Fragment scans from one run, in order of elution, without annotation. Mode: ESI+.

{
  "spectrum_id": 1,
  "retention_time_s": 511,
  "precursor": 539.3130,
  "ms2": {"497.2774": 100, "498.2817": 42, "441.2150": 24, "442.2164": 15, "499.2716": 9, "145.1076": 6, "386.1594": 5, "140.9989": 5, "471.2708": 5, "496.0971": 5, "515.2835": 5, "129.9892": 4, "495.7429": 4, "537.3908": 4, "284.2548": 4, "537.3330": 4, "498.4006": 4, "124.0895": 4, "184.8874": 4, "191.2036": 4, "282.2830": 4, "134.1037": 3, "280.9824": 3, "309.1154": 3, "380.2954": 3, "293.7216": 3, "310.2672": 3, "360.3155": 3}
}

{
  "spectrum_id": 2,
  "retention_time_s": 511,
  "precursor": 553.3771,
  "ms2": {"551.6284": 100, "550.6240": 83, "551.3603": 65, "502.8138": 60, "136.1026": 56, "374.3222": 56, "372.2073": 54, "420.2184": 54, "151.1511": 52, "146.1092": 50, "219.1752": 50, "176.8052": 48, "423.8125": 48, "185.1019": 47, "244.2413": 47, "366.3439": 47, "214.1055": 46, "483.3723": 46, "512.3336": 46, "550.4879": 46, "493.4717": 45, "231.9514": 44, "485.3742": 44, "341.9302": 43, "443.3314": 43, "548.3884": 43, "172.0708": 42, "539.2355": 42}
}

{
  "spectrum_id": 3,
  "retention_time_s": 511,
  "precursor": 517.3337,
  "ms2": {"251.0465": 100, "363.1699": 82, "307.1082": 61, "515.3474": 26, "364.1727": 19, "515.4181": 18, "252.0486": 18, "308.1066": 12, "392.2298": 10, "135.1175": 10, "147.1214": 10, "283.0614": 10, "97.0692": 10, "418.3396": 9, "163.1125": 9, "319.3854": 9, "121.1056": 8, "161.1308": 8, "251.0064": 8, "269.2044": 8, "200.0952": 8, "290.2390": 8, "365.1737": 8, "385.3697": 8, "106.1352": 7, "345.0436": 7, "48.9460": 7, "167.1459": 7}
}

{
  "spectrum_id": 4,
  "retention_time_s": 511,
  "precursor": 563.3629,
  "ms2": {"561.3912": 100, "363.1677": 72, "251.0489": 49, "282.2777": 39, "272.0464": 37, "274.9529": 36, "481.2936": 36, "312.7931": 35, "359.1679": 35, "521.4107": 34, "337.0982": 34, "277.1421": 33, "282.3085": 33, "318.3263": 33, "533.3586": 33, "170.9604": 32, "283.3227": 32, "336.1763": 32, "135.0041": 31, "219.2030": 31, "273.1177": 31, "228.1567": 30, "344.1273": 30, "452.2858": 30, "494.6795": 30, "315.2973": 29, "561.5142": 29, "295.2313": 28}
}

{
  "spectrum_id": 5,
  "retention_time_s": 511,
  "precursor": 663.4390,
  "ms2": {"495.2639": 100, "327.0759": 65, "383.1439": 51, "440.1994": 49, "663.4320": 48, "439.1957": 40, "551.3264": 40, "607.3571": 39, "117.0938": 38, "384.1379": 37, "134.0599": 33, "634.9128": 32, "132.0762": 32, "150.1259": 30, "406.2440": 30, "148.1073": 30, "346.0277": 30, "236.7840": 29, "661.4415": 29, "144.0785": 28, "420.8307": 28, "660.4543": 28, "163.1176": 27, "435.9323": 27, "107.9722": 25, "312.2969": 25, "496.2601": 25, "546.4186": 25}
}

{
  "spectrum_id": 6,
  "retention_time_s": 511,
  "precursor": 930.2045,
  "ms2": {"265.9664": 100, "357.0681": 90, "413.3190": 89, "442.5062": 66, "655.0455": 66, "414.2704": 62, "359.0243": 58, "208.2112": 57, "375.0774": 56, "156.9491": 55, "358.0635": 55, "416.2944": 55, "862.5310": 55, "284.8155": 53, "281.0506": 52, "240.1526": 51, "493.3921": 51, "413.2583": 49, "359.0623": 48, "645.3600": 48, "149.0538": 47, "414.3555": 47, "228.2289": 46, "344.0055": 46, "334.2268": 45, "341.0475": 45, "429.0735": 45, "749.0001": 45}
}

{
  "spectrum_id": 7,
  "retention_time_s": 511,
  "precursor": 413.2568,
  "ms2": {"121.1012": 100, "411.3842": 66, "56.9661": 57, "136.1211": 54, "135.8356": 53, "227.1416": 48, "123.1137": 46, "198.1432": 46, "162.0872": 45, "398.3459": 42, "400.3324": 42, "97.0986": 41, "311.1443": 41, "383.6797": 41, "119.0858": 40, "150.0887": 39, "343.1790": 39, "342.1879": 38, "185.1155": 37, "159.1159": 34, "174.0976": 34, "161.1282": 32, "242.2020": 32, "396.2094": 32, "410.3762": 32, "259.1920": 30, "136.9561": 28, "139.1051": 28}
}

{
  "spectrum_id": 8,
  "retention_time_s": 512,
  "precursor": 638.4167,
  "ms2": {"122.0959": 100, "251.0461": 20, "123.0961": 19, "124.0881": 18, "419.2489": 17, "420.2347": 16, "186.1297": 15, "636.0367": 14, "419.2340": 13, "265.1702": 12, "363.1718": 12, "636.4051": 12, "72.9674": 12, "278.7681": 11, "636.3580": 11, "636.8903": 11, "347.2061": 11, "273.1703": 10, "635.4007": 10, "600.3370": 10, "107.0722": 10, "310.1866": 10, "480.9511": 9, "547.3588": 9, "124.0141": 9, "457.6860": 9, "273.2822": 9, "364.1640": 8}
}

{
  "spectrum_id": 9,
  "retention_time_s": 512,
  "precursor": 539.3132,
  "ms2": {"497.2797": 100, "498.2827": 39, "441.2156": 23, "537.3942": 11, "442.2203": 8, "499.2868": 7, "443.2148": 6, "282.2788": 5, "537.3226": 5, "385.1483": 5, "230.8135": 4, "175.1315": 4, "209.1432": 4, "279.8663": 4, "423.4159": 4, "253.0576": 4, "295.0745": 4, "517.9044": 4, "536.5084": 4, "205.1955": 3, "309.1101": 3, "311.3064": 3, "362.0486": 3, "267.0050": 3, "159.1162": 3, "440.9383": 3, "92.0033": 3, "124.0986": 3}
}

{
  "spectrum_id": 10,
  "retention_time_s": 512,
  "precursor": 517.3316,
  "ms2": {"251.0452": 100, "307.1099": 61, "363.1694": 58, "252.0501": 38, "107.9683": 21, "119.0839": 20, "419.2301": 20, "515.4397": 19, "308.1132": 18, "364.1723": 17, "109.0983": 14, "405.2304": 13, "253.0607": 13, "288.2458": 13, "109.1233": 12, "301.1019": 12, "296.2381": 12, "363.1288": 12, "110.0735": 12, "325.0991": 12, "447.2130": 12, "202.1675": 11, "81.9755": 11, "94.0710": 11, "468.3983": 11, "173.0098": 11, "203.1791": 11, "307.0124": 11}
}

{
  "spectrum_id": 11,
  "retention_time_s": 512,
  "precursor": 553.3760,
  "ms2": {"551.3725": 100, "551.6326": 33, "550.6294": 30, "468.2217": 18, "185.1294": 16, "207.1761": 15, "47.9486": 15, "252.1813": 15, "551.4521": 15, "203.1876": 14, "442.2433": 14, "211.1080": 14, "107.0890": 14, "92.9278": 14, "166.9507": 14, "491.1188": 13, "551.7131": 13, "108.0779": 12, "171.0961": 12, "336.2463": 12, "144.9952": 12, "281.8410": 12, "255.2279": 12, "300.3598": 12, "385.3978": 12, "405.2504": 12, "441.3057": 12, "529.3314": 12}
}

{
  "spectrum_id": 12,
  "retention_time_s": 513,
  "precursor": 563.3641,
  "ms2": {"561.3621": 100, "561.3972": 98, "337.0912": 39, "363.1762": 37, "449.2032": 32, "122.0979": 29, "560.3110": 29, "121.0971": 28, "255.2343": 28, "350.3663": 27, "282.2956": 27, "243.0490": 26, "145.0959": 26, "505.2813": 26, "298.3418": 25, "302.2669": 25, "289.2232": 24, "555.0421": 24, "187.0653": 24, "317.2448": 24, "328.3406": 24, "184.8938": 23, "168.9291": 22, "312.2869": 22, "518.3439": 22, "130.1575": 22, "291.0743": 21, "315.1495": 21}
}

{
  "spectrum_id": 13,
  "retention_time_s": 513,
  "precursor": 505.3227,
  "ms2": {"503.3001": 100, "144.1050": 97, "503.4231": 95, "503.3246": 93, "467.9504": 85, "151.1467": 83, "201.1556": 82, "327.3099": 78, "123.0940": 77, "502.3759": 73, "111.0802": 70, "151.0562": 70, "148.8407": 68, "458.3173": 68, "467.3005": 68, "299.1331": 67, "336.8123": 65, "237.1674": 63, "147.1096": 62, "275.2671": 62, "328.2684": 62, "367.1641": 62, "184.8938": 60, "312.3080": 60, "316.1538": 60, "401.6603": 60, "464.4394": 60, "467.3436": 58}
}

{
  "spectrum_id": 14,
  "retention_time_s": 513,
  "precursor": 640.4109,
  "ms2": {"122.0971": 100, "363.1791": 73, "251.0430": 41, "469.5147": 40, "287.8269": 38, "599.3164": 36, "638.7614": 36, "58.0120": 35, "467.7869": 35, "589.3657": 35, "214.1409": 35, "407.2202": 34, "166.9842": 33, "233.2085": 33, "517.4515": 33, "591.8665": 33, "330.3235": 32, "367.1908": 32, "638.4496": 32, "311.2908": 32, "632.0835": 32, "66.0644": 30, "97.0949": 30, "99.9914": 29, "272.1618": 29, "111.1138": 29, "455.1398": 29, "497.2868": 29}
}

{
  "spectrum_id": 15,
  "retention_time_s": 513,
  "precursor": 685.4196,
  "ms2": {"683.4287": 100, "683.5832": 69, "682.4579": 68, "362.0557": 67, "171.0880": 64, "304.2977": 64, "431.2451": 62, "172.8446": 60, "341.0179": 58, "640.5375": 58, "155.1738": 56, "569.3214": 55, "680.4731": 54, "681.3924": 54, "681.4391": 54, "343.2861": 53, "553.3873": 53, "355.0570": 51, "212.9539": 50, "318.1986": 49, "467.4204": 47, "218.2641": 46, "385.2292": 46, "650.3473": 46, "654.2208": 46, "326.9926": 45, "360.0286": 45, "329.1954": 44}
}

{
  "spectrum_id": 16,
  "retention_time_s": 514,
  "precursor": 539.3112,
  "ms2": {"497.2728": 100, "535.1531": 74, "539.3183": 71, "498.2769": 66, "109.0982": 62, "253.2029": 62, "537.3917": 57, "175.1418": 56, "537.3368": 56, "537.2225": 55, "331.1013": 54, "265.9617": 52, "363.3028": 52, "515.3657": 51, "537.4660": 51, "441.2039": 49, "442.2133": 49, "215.1086": 48, "253.0572": 48, "208.1740": 47, "426.3323": 47, "370.1100": 46, "282.2802": 45, "147.0032": 44, "215.1407": 44, "231.2185": 44, "371.1599": 44, "133.1007": 43}
}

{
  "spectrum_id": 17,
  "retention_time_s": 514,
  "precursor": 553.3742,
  "ms2": {"551.3750": 100, "551.6305": 39, "550.6351": 33, "310.1587": 25, "515.3567": 25, "226.9528": 25, "467.2870": 24, "148.1153": 23, "132.9836": 23, "179.1845": 23, "485.2736": 22, "350.2988": 21, "369.1831": 21, "80.0816": 20, "134.0923": 20, "185.8936": 20, "313.1031": 20, "116.8506": 20, "486.4362": 20, "110.1067": 19, "545.9630": 19, "229.1831": 18, "251.1437": 18, "313.1772": 18, "460.4625": 18, "513.3119": 18, "191.1707": 18, "298.3379": 18}
}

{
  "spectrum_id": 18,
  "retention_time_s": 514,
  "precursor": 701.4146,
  "ms2": {"243.1384": 100, "275.1148": 49, "320.1542": 42, "417.1983": 39, "493.6665": 34, "528.3260": 33, "699.7120": 33, "122.9526": 32, "645.3572": 31, "352.2274": 30, "226.9512": 29, "280.1291": 29, "589.5582": 28, "699.4343": 27, "695.3928": 26, "229.1199": 26, "274.1559": 25, "218.8732": 25, "354.1800": 25, "577.8013": 25, "286.9998": 24, "411.0966": 24, "640.4350": 24, "662.5914": 24, "189.0849": 23, "292.1377": 23, "589.3939": 23, "641.4798": 23}
}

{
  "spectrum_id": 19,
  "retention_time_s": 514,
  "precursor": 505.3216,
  "ms2": {"503.4358": 100, "329.2388": 90, "109.1012": 82, "158.9729": 76, "390.3835": 76, "242.1246": 74, "270.1884": 74, "321.1666": 74, "313.2968": 71, "333.1943": 69, "373.3872": 69, "465.3013": 69, "340.2505": 68, "463.3156": 68, "465.4645": 68, "300.2318": 65, "485.3126": 61, "133.0913": 60, "373.2565": 60, "418.1770": 60, "173.1326": 58, "419.2400": 58, "301.2742": 55, "453.4423": 55, "466.3022": 55, "482.3404": 55, "141.0675": 53, "331.1484": 52}
}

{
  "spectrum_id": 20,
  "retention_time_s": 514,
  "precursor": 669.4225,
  "ms2": {"669.4316": 100, "456.3927": 20, "147.0973": 20, "667.0870": 18, "667.5966": 18, "166.0490": 17, "667.4612": 16, "439.3578": 16, "273.1112": 15, "510.9291": 15, "375.7408": 14, "612.4220": 14, "119.0837": 13, "158.9653": 13, "175.9488": 13, "633.4846": 13, "128.9520": 13, "553.3170": 12, "129.9875": 12, "144.9471": 12, "323.9620": 12, "530.3478": 12, "540.2577": 12, "667.5511": 12, "556.4489": 11, "437.2958": 11, "533.0096": 11, "226.9468": 11}
}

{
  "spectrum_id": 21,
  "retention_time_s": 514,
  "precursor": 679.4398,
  "ms2": {"511.2551": 100, "677.4818": 74, "399.1371": 67, "417.2170": 61, "567.3230": 59, "456.2120": 50, "269.1523": 48, "669.0110": 48, "122.1285": 47, "439.2049": 47, "676.4720": 46, "676.3865": 41, "343.0781": 40, "149.0859": 39, "398.7332": 39, "569.3309": 38, "439.3426": 37, "623.3849": 37, "398.2565": 36, "518.8372": 36, "243.1260": 35, "383.1410": 34, "458.3507": 34, "147.1142": 34, "274.1319": 34, "352.7804": 34, "506.4446": 34, "457.2180": 33}
}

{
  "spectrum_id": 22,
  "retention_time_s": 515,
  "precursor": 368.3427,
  "ms2": {"284.2968": 100, "116.0709": 33, "182.1546": 29, "200.1646": 28, "171.1031": 26, "352.2609": 26, "124.0718": 24, "256.1632": 24, "100.0788": 24, "144.1034": 23, "254.1616": 23, "166.1593": 23, "255.1830": 23, "366.3715": 23, "159.1235": 22, "183.1509": 21, "201.1740": 21, "131.0831": 21, "210.1227": 20, "212.1326": 20, "313.1734": 20, "203.1589": 20, "112.1124": 19, "153.1129": 19, "109.1003": 19, "144.9662": 19, "254.0999": 19, "255.1416": 19}
}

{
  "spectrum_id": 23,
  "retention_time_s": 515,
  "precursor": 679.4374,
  "ms2": {"511.2632": 100, "677.4528": 95, "455.1912": 64, "568.3607": 61, "567.3243": 56, "676.4583": 55, "439.1919": 47, "127.0784": 43, "552.3061": 43, "506.2026": 42, "676.3050": 42, "567.3627": 41, "522.4612": 39, "114.0490": 38, "129.9938": 38, "342.1954": 37, "504.0018": 37, "240.0941": 36, "187.8580": 34, "252.8799": 34, "438.1335": 34, "235.2430": 34, "415.2069": 34, "608.3798": 34, "401.1373": 33, "422.7725": 33, "456.2017": 33, "221.0724": 32}
}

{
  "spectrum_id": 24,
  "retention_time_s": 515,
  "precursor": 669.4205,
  "ms2": {"666.4496": 100, "667.4647": 71, "203.0710": 65, "655.3361": 55, "243.9460": 54, "285.0138": 54, "567.3853": 53, "666.5986": 53, "132.9859": 52, "597.3087": 51, "288.1203": 49, "397.2243": 49, "495.3306": 49, "241.1191": 47, "269.0901": 47, "50.9448": 46, "448.3157": 46, "584.2836": 46, "666.5012": 46, "667.5959": 45, "391.1821": 44, "600.3558": 44, "626.3609": 44, "580.2054": 42, "627.4324": 42, "117.0874": 41, "283.2635": 41, "329.2459": 41}
}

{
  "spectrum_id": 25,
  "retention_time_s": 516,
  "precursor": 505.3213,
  "ms2": {"503.3175": 100, "167.1074": 50, "421.3110": 49, "503.3774": 48, "184.8854": 47, "294.0663": 47, "403.1730": 46, "111.1136": 42, "145.1125": 42, "503.4340": 42, "149.1344": 39, "241.1253": 39, "146.1068": 38, "352.3842": 38, "415.2191": 38, "451.2959": 38, "261.2469": 37, "129.9847": 35, "132.9813": 35, "168.0891": 35, "253.8842": 35, "241.1994": 34, "159.1159": 33, "429.3045": 33, "227.1267": 32, "235.2460": 32, "502.4079": 32, "502.4531": 32}
}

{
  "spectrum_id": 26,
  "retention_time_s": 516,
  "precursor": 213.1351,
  "ms2": {"183.0932": 100, "128.0618": 47, "196.1098": 46, "171.0941": 37, "114.0916": 32, "97.9635": 27, "199.1407": 27, "170.0945": 26, "198.1180": 26, "129.0628": 26, "158.0957": 26, "169.0743": 26, "117.0680": 25, "102.0477": 25, "155.0573": 25, "197.1029": 24, "172.1001": 23, "64.9319": 22, "156.0736": 22, "185.1170": 22, "115.0545": 21, "154.0641": 21, "168.0685": 21, "184.1041": 21, "181.0784": 20, "143.0578": 19, "165.1756": 19, "157.0913": 19}
}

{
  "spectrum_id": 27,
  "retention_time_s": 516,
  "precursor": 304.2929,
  "ms2": {"212.2365": 100, "304.2894": 42, "113.0608": 29, "239.1301": 28, "173.1171": 26, "272.1487": 26, "132.0879": 25, "212.1446": 24, "274.1092": 24, "91.0543": 23, "246.1242": 23, "302.2479": 23, "302.2877": 23, "261.1444": 22, "146.0926": 22, "213.2516": 22, "201.0737": 20, "302.2085": 19, "288.2322": 18, "302.1805": 18, "149.0824": 17, "125.1318": 16, "147.8952": 16, "286.2184": 15, "148.1155": 14, "160.1094": 13, "232.1064": 13, "144.8610": 11}
}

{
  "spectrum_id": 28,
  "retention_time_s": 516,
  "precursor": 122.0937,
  "ms2": {"106.0636": 100, "107.0756": 43, "73.9228": 21, "108.0779": 19, "120.0829": 16, "73.9382": 10}
}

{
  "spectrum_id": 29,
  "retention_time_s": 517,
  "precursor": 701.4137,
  "ms2": {"699.4684": 100, "645.3696": 85, "623.0587": 84, "366.3789": 81, "203.1649": 72, "302.1332": 70, "323.0889": 62, "698.4361": 59, "191.1170": 56, "457.2143": 56, "355.0691": 54, "596.3832": 54, "290.1683": 53, "430.2542": 53, "156.1450": 51, "466.5264": 51, "541.5036": 51, "641.2136": 51, "480.3716": 49, "529.3223": 49, "642.6508": 49, "256.1381": 48, "477.3663": 48, "545.2338": 48, "559.1244": 48, "228.1421": 47, "229.1352": 47, "331.0185": 47}
}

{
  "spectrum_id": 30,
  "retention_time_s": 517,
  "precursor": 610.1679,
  "ms2": {"355.0703": 100, "221.0828": 59, "285.0116": 56, "300.0640": 38, "281.0520": 35, "147.0661": 35, "299.0664": 32, "356.0673": 31, "418.9927": 29, "357.0696": 27, "265.0211": 26, "607.4075": 26, "286.0056": 24, "268.9818": 23, "148.0671": 20, "225.0442": 19, "284.0243": 19, "608.4222": 19, "326.9628": 18, "266.9948": 17, "402.9627": 17, "267.9981": 17, "282.0505": 16, "415.0291": 16, "401.9944": 15, "150.0466": 15, "401.1560": 14, "490.0431": 14}
}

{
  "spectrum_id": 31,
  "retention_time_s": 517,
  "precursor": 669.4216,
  "ms2": {"667.5515": 100, "435.2269": 80, "508.3193": 78, "200.1040": 72, "392.3330": 72, "107.0767": 70, "283.2662": 70, "108.0801": 69, "325.3324": 67, "115.0739": 66, "571.7372": 66, "667.7872": 66, "127.0315": 63, "219.1739": 63, "449.1470": 63, "631.4832": 63, "606.3500": 61, "291.2203": 59, "311.2958": 59, "629.3593": 59, "667.3892": 59, "117.0918": 58, "667.5044": 58, "556.2713": 56, "637.8864": 56, "485.3488": 55, "656.7594": 55, "667.4581": 55}
}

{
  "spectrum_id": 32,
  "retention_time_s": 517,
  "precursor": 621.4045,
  "ms2": {"619.4047": 100, "130.9921": 90, "149.1031": 90, "582.4742": 87, "355.3388": 82, "122.0979": 80, "347.2957": 80, "380.7426": 80, "374.3114": 79, "340.3501": 77, "436.3279": 75, "449.2525": 75, "619.8929": 75, "619.3371": 74, "139.0748": 72, "397.0172": 72, "619.7344": 72, "252.8708": 70, "203.1734": 69, "504.4316": 69, "394.4332": 67, "599.4493": 67, "129.9917": 66, "531.3895": 66, "200.9552": 64, "452.6888": 59, "618.4310": 59, "605.4240": 57}
}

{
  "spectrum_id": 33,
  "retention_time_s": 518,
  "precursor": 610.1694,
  "ms2": {"266.9997": 100, "299.0608": 87, "355.0682": 77, "221.0837": 68, "147.0647": 63, "149.0437": 57, "281.0503": 57, "285.0099": 55, "222.0807": 46, "608.4182": 45, "239.0890": 42, "400.9838": 39, "418.9960": 32, "415.0318": 30, "268.9788": 28, "356.0641": 28, "490.0630": 27, "326.9622": 26, "207.0366": 24, "286.0065": 24, "265.0169": 23, "223.0699": 22, "489.0742": 21, "560.3817": 21, "578.8790": 21, "357.0669": 21, "150.0419": 20, "345.9654": 19}
}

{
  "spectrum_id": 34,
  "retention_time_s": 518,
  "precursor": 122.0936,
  "ms2": {"106.0660": 100, "107.0728": 79, "119.0773": 23, "108.0696": 23, "92.0491": 22, "120.0832": 22, "105.9632": 22, "122.0970": 19}
}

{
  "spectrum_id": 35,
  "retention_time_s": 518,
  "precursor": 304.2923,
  "ms2": {"212.2361": 100, "91.0544": 52, "158.0934": 47, "304.2965": 45, "164.1542": 34, "93.0659": 29, "134.1062": 29, "302.1908": 27, "131.0810": 26, "302.1078": 26, "113.0650": 25, "221.1293": 25, "213.2421": 24, "272.1946": 24, "151.0635": 23, "286.2117": 23, "262.1263": 23, "92.0568": 21, "302.2745": 21, "107.0746": 20, "160.1069": 19, "261.1315": 19, "246.0867": 18, "181.1055": 15, "289.1588": 15, "175.9279": 12, "214.9192": 11, "214.9746": 10}
}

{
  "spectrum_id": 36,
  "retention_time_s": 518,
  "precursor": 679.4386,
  "ms2": {"511.2592": 100, "677.4471": 96, "495.2579": 83, "512.2546": 81, "399.1344": 78, "648.4410": 61, "513.2610": 59, "137.1054": 58, "567.3206": 58, "417.2287": 56, "305.3232": 52, "621.0034": 50, "193.1603": 49, "195.9866": 49, "230.1154": 49, "585.6846": 49, "221.1733": 48, "94.0613": 47, "459.2509": 47, "568.3135": 47, "122.0957": 46, "192.1602": 46, "329.1669": 46, "675.4728": 46, "248.2395": 45, "272.7959": 45, "449.1722": 45, "654.7766": 44}
}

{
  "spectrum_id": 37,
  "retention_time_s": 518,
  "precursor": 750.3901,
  "ms2": {"709.3838": 100, "711.3781": 59, "710.3863": 41, "712.3787": 29, "695.3511": 25, "226.9572": 18, "693.3524": 18, "426.9083": 14, "696.4911": 13, "694.3485": 13, "529.3863": 13, "556.9568": 13, "582.5723": 12, "592.3895": 12, "599.3762": 12, "640.2864": 12, "473.1183": 12, "708.8740": 12, "748.3043": 12, "299.0263": 12, "275.1217": 11, "586.2724": 11, "431.1340": 11, "439.1429": 11, "451.2839": 11, "511.9065": 11, "547.3597": 11, "147.1192": 11}
}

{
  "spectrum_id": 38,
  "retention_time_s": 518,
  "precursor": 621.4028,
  "ms2": {"619.3989": 100, "499.3973": 84, "213.1662": 74, "355.2037": 70, "132.9838": 69, "94.0613": 68, "609.4071": 68, "236.1386": 66, "311.2993": 66, "253.0987": 64, "618.9171": 64, "184.8099": 62, "619.4510": 62, "213.1226": 61, "314.8987": 58, "203.1109": 57, "412.2036": 57, "619.1514": 56, "151.1516": 53, "199.9998": 53, "399.1228": 53, "240.9526": 52, "306.7613": 52, "594.3628": 52, "320.1761": 51, "352.8033": 51, "185.1348": 49, "263.9016": 48}
}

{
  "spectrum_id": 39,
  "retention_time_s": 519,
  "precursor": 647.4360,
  "ms2": {"608.4171": 100, "479.2706": 86, "609.4248": 58, "536.3393": 56, "535.3375": 54, "647.4315": 53, "645.3812": 36, "424.2108": 28, "591.3868": 26, "592.3943": 26, "122.0913": 26, "374.0803": 26, "133.0664": 25, "561.3998": 24, "325.2139": 23, "604.4166": 23, "147.1138": 22, "607.4747": 22, "644.7290": 22, "294.3194": 22, "613.9014": 22, "479.3861": 21, "480.2613": 21, "558.4233": 21, "348.1902": 20, "441.2977": 20, "609.5005": 20, "109.1046": 19}
}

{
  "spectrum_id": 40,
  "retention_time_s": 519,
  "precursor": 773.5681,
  "ms2": {"219.1742": 100, "509.3474": 40, "220.1774": 32, "355.0706": 31, "266.9985": 29, "281.0663": 23, "341.0130": 23, "379.9507": 22, "511.3629": 22, "588.3707": 21, "706.5019": 21, "770.6834": 21, "226.9490": 21, "157.1089": 20, "184.1746": 20, "454.2739": 20, "771.3964": 20, "163.1103": 19, "496.2886": 19, "114.0981": 19, "418.9879": 19, "361.0343": 19, "383.2049": 19, "108.0754": 18, "158.9655": 18, "204.1505": 18, "219.0354": 18, "683.1088": 18}
}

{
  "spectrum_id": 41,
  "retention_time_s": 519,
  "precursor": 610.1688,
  "ms2": {"608.4172": 100, "356.0724": 48, "355.0687": 44, "285.0104": 32, "266.9997": 32, "299.0592": 27, "286.0114": 26, "267.9940": 23, "281.0517": 23, "357.0632": 22, "221.0854": 21, "149.0432": 19, "400.9831": 18, "301.0549": 17, "300.0605": 16, "239.0943": 15, "207.0363": 15, "225.0429": 15, "268.9958": 13, "402.9821": 13, "222.0855": 12, "401.9897": 12, "147.0666": 12, "150.0462": 11, "283.0332": 10, "149.0738": 10, "344.9821": 9, "167.0551": 9}
}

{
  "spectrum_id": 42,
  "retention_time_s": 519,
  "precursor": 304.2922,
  "ms2": {"212.2340": 100, "91.0518": 30, "287.1652": 19, "304.2967": 18, "288.1982": 17, "203.0342": 16, "92.0559": 16, "135.0875": 16, "198.1294": 16, "204.0792": 15, "106.0656": 14, "150.0840": 14, "274.1584": 14, "286.2148": 14, "302.1940": 13, "262.1093": 13, "259.1410": 13, "291.1793": 12, "258.1231": 11, "90.9771": 11, "276.1426": 11, "275.1579": 10, "302.2771": 7, "149.1151": 4, "198.0902": 3, "172.1076": 2}
}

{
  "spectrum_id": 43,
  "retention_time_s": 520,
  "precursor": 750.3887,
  "ms2": {"709.3801": 100, "711.3754": 63, "710.3814": 62, "693.3481": 28, "694.3585": 17, "712.3799": 16, "653.3148": 11, "489.1935": 11, "696.3449": 10, "713.4101": 8, "550.3016": 8, "695.3458": 8, "725.4929": 8, "474.7993": 8, "251.0697": 7, "399.1628": 7, "480.3145": 7, "317.2055": 7, "694.4225": 7, "399.2185": 7, "412.3206": 7, "709.5161": 7, "748.5216": 7, "265.7217": 7, "638.4289": 7, "78.0781": 6, "505.1870": 6, "219.1679": 6}
}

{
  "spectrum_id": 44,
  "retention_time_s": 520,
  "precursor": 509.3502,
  "ms2": {"507.3384": 100, "252.1495": 77, "131.0832": 71, "132.9860": 65, "427.6898": 65, "209.1373": 64, "467.3254": 63, "129.9145": 59, "506.3383": 59, "247.2032": 56, "177.1708": 53, "112.9909": 52, "506.9108": 52, "386.4062": 51, "470.3902": 51, "149.1394": 50, "155.0623": 50, "177.8576": 50, "238.9053": 50, "318.7920": 50, "468.3400": 50, "179.0914": 49, "199.0860": 49, "327.2664": 49, "507.8209": 49, "95.0871": 48, "467.3693": 48, "233.9871": 47}
}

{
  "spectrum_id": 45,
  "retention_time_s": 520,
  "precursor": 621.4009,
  "ms2": {"619.4042": 100, "618.4551": 66, "122.1000": 60, "619.2831": 52, "135.1199": 50, "618.1454": 50, "476.1447": 48, "399.1429": 47, "371.1486": 47, "507.3052": 46, "454.3627": 45, "537.2874": 45, "582.4086": 45, "119.0838": 44, "184.0934": 44, "334.1616": 44, "242.9634": 43, "340.3571": 41, "390.0849": 41, "553.3893": 41, "618.6295": 41, "133.0870": 40, "227.1899": 40, "593.1160": 40, "605.5117": 40, "278.9944": 39, "343.0798": 38, "537.4119": 38}
}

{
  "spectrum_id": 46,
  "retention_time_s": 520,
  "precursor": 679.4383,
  "ms2": {"677.4404": 100, "390.2461": 37, "341.0148": 34, "362.1657": 29, "163.0009": 28, "511.3344": 25, "128.0699": 24, "359.0325": 24, "550.3615": 24, "592.6120": 23, "618.6295": 23, "505.3346": 23, "207.0241": 22, "266.9918": 22, "381.1385": 22, "495.2705": 22, "262.1035": 22, "355.0535": 21, "567.3198": 21, "409.3030": 20, "549.2936": 20, "87.9222": 20, "125.1317": 20, "532.4081": 20, "540.3320": 20, "361.1476": 19, "442.1927": 19, "511.2606": 19}
}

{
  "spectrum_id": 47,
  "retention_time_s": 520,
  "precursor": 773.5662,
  "ms2": {"219.1753": 100, "355.0681": 32, "266.9853": 21, "771.0177": 19, "158.9629": 19, "493.6535": 19, "299.0601": 18, "591.4137": 18, "157.1363": 18, "757.5610": 18, "771.4901": 18, "123.0917": 18, "296.8960": 17, "184.1178": 17, "204.1403": 17, "244.1700": 17, "634.3017": 17, "189.1316": 16, "383.2047": 16, "587.4919": 16, "192.9113": 16, "360.0326": 16, "357.2095": 15, "434.2720": 15, "607.3792": 15, "495.2557": 15, "633.9258": 15, "268.0009": 15}
}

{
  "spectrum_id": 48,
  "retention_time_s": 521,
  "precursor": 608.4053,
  "ms2": {"355.0693": 100, "267.0025": 90, "400.9844": 53, "299.0599": 49, "149.0437": 48, "221.0831": 47, "239.0934": 46, "356.0726": 45, "285.0078": 40, "268.0009": 39, "281.0518": 38, "147.0646": 31, "207.0332": 25, "300.0587": 25, "225.0439": 24, "418.9911": 24, "286.0062": 24, "401.9844": 19, "167.0544": 17, "344.9747": 15, "202.1192": 15, "282.0558": 14, "346.9854": 14, "606.4191": 14, "268.9919": 13, "265.0229": 13, "148.0645": 13, "283.0508": 12}
}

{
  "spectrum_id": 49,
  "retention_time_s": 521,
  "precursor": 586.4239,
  "ms2": {"474.3100": 100, "362.1915": 66, "418.2487": 50, "306.1239": 36, "530.3735": 33, "475.3166": 27, "363.1957": 19, "531.3757": 15, "476.3225": 13, "231.1006": 12, "307.1319": 12, "217.1981": 12, "268.1441": 11, "283.1554": 11, "568.5952": 10, "250.0610": 10, "402.4941": 10, "215.1729": 9, "343.2125": 8, "419.2430": 8, "584.8671": 8, "149.1345": 8, "351.2570": 8, "398.2777": 8, "270.1642": 8, "90.9733": 8, "227.1029": 8, "295.0674": 8}
}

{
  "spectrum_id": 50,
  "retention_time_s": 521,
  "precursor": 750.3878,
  "ms2": {"709.3789": 100, "711.3750": 57, "710.3790": 54, "693.3572": 23, "712.3873": 19, "695.3511": 13, "164.1397": 11, "654.3096": 8, "694.3395": 8, "713.3903": 8, "653.3151": 8, "387.2114": 7, "270.1067": 7, "441.2890": 7, "715.0324": 7, "69.9575": 6, "162.1267": 6, "259.2146": 6, "289.1010": 6, "451.1398": 6, "503.1981": 6, "526.3677": 6, "709.5323": 6, "290.9993": 6, "319.0372": 6, "489.1530": 6, "748.8264": 6, "400.2531": 6}
}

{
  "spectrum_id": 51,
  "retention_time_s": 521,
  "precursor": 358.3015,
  "ms2": {"342.2809": 100, "343.2961": 99, "250.1181": 63, "117.0810": 59, "148.1178": 59, "138.0952": 56, "78.0623": 53, "215.1233": 48, "258.1902": 48, "343.2743": 44, "356.2132": 44, "122.0890": 43, "244.1109": 43, "244.1669": 43, "296.1145": 43, "330.8661": 43, "198.1294": 42, "208.1109": 42, "214.1581": 42, "268.3171": 41, "269.3287": 41, "341.6913": 40, "355.7776": 40, "146.1045": 39, "157.0939": 39, "185.1156": 38, "230.1605": 38, "276.2418": 37}
}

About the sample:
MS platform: maXis
Preparation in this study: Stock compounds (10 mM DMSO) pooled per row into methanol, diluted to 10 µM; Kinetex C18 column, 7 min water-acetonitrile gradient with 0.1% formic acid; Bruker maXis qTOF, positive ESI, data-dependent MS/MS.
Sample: dose: 10 µM; extract: methanol; run type: standard
Study: NIH Pharmacologically Active Library
